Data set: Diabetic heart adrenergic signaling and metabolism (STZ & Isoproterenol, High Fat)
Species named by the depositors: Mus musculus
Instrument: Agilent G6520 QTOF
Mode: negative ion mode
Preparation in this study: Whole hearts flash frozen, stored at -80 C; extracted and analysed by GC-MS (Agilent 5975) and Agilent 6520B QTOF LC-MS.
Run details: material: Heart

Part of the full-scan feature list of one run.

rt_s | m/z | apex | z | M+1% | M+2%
1549 | 174.957 | 2.9e3 | - | - | -
1554 | 543.963 | 2.5e3 | - | - | -
1560 | 198.956 | 2.5e3 | - | - | -
1560 | 337.900 | 2.5e3 | - | - | -
1561 | 172.959 | 2.7e4 | - | - | -
1561 | 335.903 | 2.7e3 | - | - | -
1563 | 259.923 | 2.5e3 | - | - | -
1563 | 155.948 | 2.1e3 | - | - | -
1565 | 257.926 | 2.7e3 | - | - | -
1567 | 366.890 | 1.9e3 | - | - | -
1568 | 336.900 | 9.0e3 | - | - | -
1573 | 194.921 | 2.8e3 | - | - | -
1579 | 274.884 | 1.9e3 | - | - | -
1583 | 233.926 | 5.8e3 | - | - | -
1583 | 194.914 | 3.4e3 | - | - | -
1584 | 364.891 | 2.9e3 | - | - | -
1588 | 473.286 | 2.2e3 | - | - | -
1589 | 234.924 | 5.3e3 | - | - | -
1589 | 432.266 | 2.7e3 | - | - | -
1589 | 635.359 | 2.7e3 | 1 | 49 | -
1589 | 196.906 | 2.5e3 | - | - | -
1591 | 488.281 | 1.9e3 | - | - | -
1591 | 619.345 | 1.9e3 | - | - | -
1591 | 674.365 | 1.8e3 | - | - | -
1592 | 643.362 | 3.0e3 | - | - | -
1592 | 661.371 | 2.7e3 | - | - | -
1592 | 501.268 | 2.1e3 | - | - | -
1593 | 682.357 | 2.0e3 | - | - | -
1593 | 729.365 | 1.9e3 | - | - | -
1593 | 711.353 | 1.9e3 | - | - | -
1594 | 673.367 | 3.3e3 | - | - | -
1594 | 675.366 | 2.0e3 | - | - | -
1595 | 699.384 | 4.0e3 | 1 | 51 | 54
1595 | 607.383 | 3.3e3 | - | - | -
1595 | 617.350 | 2.9e3 | - | - | -
1595 | 697.355 | 2.4e3 | 1 | 59 | -
1595 | 463.279 | 2.1e3 | - | - | -
1595 | 671.351 | 2.0e3 | - | - | -
1595 | 488.288 | 1.8e3 | - | - | -
1596 | 286.914 | 1.3e4 | - | - | -
1596 | 755.395 | 2.3e3 | 1 | 59 | 65
1596 | 475.303 | 2.0e3 | - | - | -
1596 | 709.355 | 1.9e3 | 1 | 55 | -
1597 | 461.279 | 4.4e3 | - | - | -
1597 | 489.284 | 3.2e3 | - | - | -
1597 | 727.366 | 2.5e3 | - | - | -
1597 | 275.222 | 1.9e3 | - | - | -
1598 | 581.369 | 3.8e3 | - | - | -
1598 | 416.271 | 2.5e3 | - | - | -
1598 | 753.379 | 2.4e3 | - | - | -
1599 | 407.282 | 5.5e3 | 1 | 31 | -
1599 | 447.277 | 3.2e3 | - | - | -
1599 | 434.298 | 2.8e3 | - | - | -
1599 | 459.310 | 2.3e3 | - | - | -
1601 | 449.292 | 3.4e3 | - | - | -
1601 | 390.255 | 2.4e3 | - | - | -
1601 | 435.287 | 2.3e3 | - | - | -
1601 | 791.384 | 2.0e3 | - | - | -
1601 | 735.371 | 1.8e3 | - | - | -
1602 | 487.285 | 4.7e3 | - | - | -
1602 | 503.281 | 2.6e3 | - | - | -
1602 | 591.337 | 2.5e3 | - | - | -
1603 | 208.936 | 1.0e4 | - | - | -
1603 | 433.298 | 9.7e3 | - | - | -
1603 | 288.912 | 6.4e3 | - | - | -
1603 | 210.933 | 4.7e3 | - | - | -
1603 | 435.284 | 2.3e3 | - | - | -
1604 | 287.914 | 2.4e3 | - | - | -
1605 | 326.037 | 3.7e3 | - | - | -
1606 | 441.127 | 3.7e3 | - | - | -
1606 | 403.013 | 2.3e3 | 1 | 42 | 57
1607 | 194.913 | 4.7e3 | - | - | -
1607 | 455.135 | 3.2e3 | 1 | 37 | -
1608 | 325.035 | 1.7e4 | - | - | -
1608 | 289.060 | 1.2e4 | 1 | 22 | 14
1608 | 401.150 | 1.9e3 | - | - | -
1609 | 211.082 | 6.8e4 | 1 | 15 | 6
1609 | 93.037 | 4.6e4 | 1 | 7 | -
1609 | 271.103 | 2.7e4 | 1 | 20 | 6
1609 | 59.017 | 2.6e4 | - | - | -
1609 | 327.032 | 7.3e3 | 1 | 22 | -
1609 | 679.221 | 3.8e3 | 1 | 55 | 60
1609 | 563.121 | 2.6e3 | 1 | 39 | 62
1611 | 157.126 | 3.5e3 | - | - | -
1612 | 309.104 | 1.9e3 | - | - | -
1613 | 399.055 | 2.5e3 | 1 | 34 | 53
1617 | 248.975 | 5.1e3 | - | - | -
1617 | 345.100 | 2.4e3 | - | - | -
1617 | 247.046 | 2.2e3 | - | - | -
1618 | 171.141 | 4.0e3 | - | - | -
1618 | 280.986 | 2.3e3 | - | - | -
1620 | 345.108 | 2.7e3 | - | - | -
1621 | 285.101 | 2.0e4 | 1 | 24 | 10
1621 | 330.981 | 3.8e3 | - | - | -
1625 | 380.979 | 6.4e3 | 1 | 12 | -
1625 | 444.976 | 3.1e3 | - | - | -
1628 | 430.975 | 6.3e3 | 1 | 11 | -
1628 | 199.172 | 1.9e3 | - | - | -
1629 | 519.112 | 9.7e3 | 1 | 40 | -
1629 | 430.977 | 6.7e3 | 1 | 11 | -
1629 | 494.971 | 3.1e3 | - | - | -
1632 | 465.134 | 9.1e3 | 1 | 41 | 21
1632 | 521.111 | 4.8e3 | - | - | -
1633 | 480.973 | 3.4e3 | 1 | 13 | -
1633 | 544.968 | 2.0e3 | - | - | -
1639 | 465.146 | 8.2e3 | - | - | -
1639 | 467.143 | 1.9e3 | - | - | -
1640 | 265.151 | 1.3e4 | 1 | 14 | -
1640 | 359.122 | 3.3e3 | 1 | 36 | 25
1642 | 543.103 | 3.3e3 | 1 | 48 | -
1643 | 227.204 | 5.5e3 | 1 | 16 | -
1645 | 405.159 | 9.1e4 | 1 | 32 | 12
1645 | 441.135 | 7.9e4 | 1 | 32 | 45
1645 | 465.167 | 8.2e3 | 1 | 37 | -
1645 | 427.141 | 2.9e3 | 1 | 43 | -
1650 | 241.219 | 4.0e3 | - | - | -
1651 | 311.170 | 3.8e3 | 1 | 25 | -
1652 | 461.281 | 1.9e3 | - | - | -
1654 | 421.229 | 1.4e4 | 1 | 25 | -
1655 | 293.181 | 4.8e3 | 1 | 21 | -
1658 | 325.186 | 4.9e3 | 1 | 24 | 9
1660 | 255.235 | 2.3e4 | 1 | 19 | 3
1662 | 337.206 | 1.9e3 | - | - | -
1667 | 515.154 | 4.2e3 | 1 | 42 | 58
1668 | 339.202 | 2.9e3 | 1 | 27 | -
1670 | 479.178 | 4.1e3 | 1 | 46 | 23
1672 | 269.250 | 2.2e3 | 1 | 24 | -
1676 | 176.900 | 1.9e3 | - | - | -
1679 | 601.238 | 1.9e3 | - | - | -
1691 | 283.267 | 1.5e4 | 1 | 20 | -
1697 | 263.008 | 2.3e3 | - | - | -
1703 | 391.291 | 8.9e3 | - | - | -
1708 | 599.234 | 1.2e4 | 1 | 52 | 24
1709 | 635.210 | 1.6e4 | 1 | 52 | 58
1709 | 331.270 | 1.4e4 | 1 | 26 | -
1710 | 367.246 | 3.0e3 | - | - | -
1711 | 392.293 | 2.7e3 | - | - | -
1721 | 325.030 | 2.2e3 | 1 | 24 | 35
1727 | 659.200 | 2.2e3 | 1 | 57 | 36
1729 | 233.045 | 1.8e3 | - | - | -
1730 | 234.923 | 1.9e3 | - | - | -
1738 | 176.900 | 1.8e3 | - | - | -
1742 | 325.027 | 1.9e3 | - | - | -
1751 | 289.061 | 2.1e3 | - | - | -
1755 | 265.150 | 1.8e3 | - | - | -
1767 | 390.312 | 2.1e3 | - | - | -
1768 | 330.293 | 2.7e3 | - | - | -
1772 | 389.311 | 6.9e3 | - | - | -
1773 | 329.290 | 9.2e3 | - | - | -
1775 | 233.048 | 1.9e3 | - | - | -
1782 | 325.031 | 1.8e3 | - | - | -
1794 | 443.133 | 1.8e3 | - | - | -
1795 | 288.912 | 2.2e3 | 1 | 17 | -
1799 | 831.286 | 2.2e3 | - | - | -
1800 | 829.285 | 2.7e3 | - | - | -
1800 | 793.311 | 2.2e3 | 1 | 71 | 34
1815 | 232.999 | 1.9e3 | - | - | -
1825 | 233.047 | 2.1e3 | - | - | -
1840 | 247.048 | 2.7e3 | - | - | -
1864 | 289.061 | 2.2e3 | - | - | -
1877 | 233.046 | 2.3e3 | - | - | -
1882 | 233.000 | 1.8e3 | - | - | -
1904 | 233.045 | 1.9e3 | - | - | -
1911 | 325.030 | 2.1e3 | - | - | -
1922 | 271.102 | 2.1e3 | - | - | -
1926 | 247.047 | 2.9e3 | 1 | 21 | -
1935 | 289.061 | 2.2e3 | - | - | -
1937 | 233.046 | 2.1e3 | - | - | -
1957 | 233.045 | 1.8e3 | - | - | -
1967 | 233.000 | 2.1e3 | - | - | -
1969 | 325.030 | 2.0e3 | - | - | -
1986 | 233.001 | 1.9e3 | - | - | -
1999 | 208.073 | 1.8e3 | - | - | -
2003 | 285.100 | 1.9e3 | - | - | -
2017 | 325.029 | 2.2e3 | - | - | -
2043 | 325.030 | 2.0e3 | - | - | -
2060 | 271.102 | 2.2e3 | 1 | 25 | -
2061 | 247.046 | 3.2e3 | - | - | -
2089 | 247.047 | 2.6e3 | - | - | -
2095 | 325.028 | 2.0e3 | - | - | -
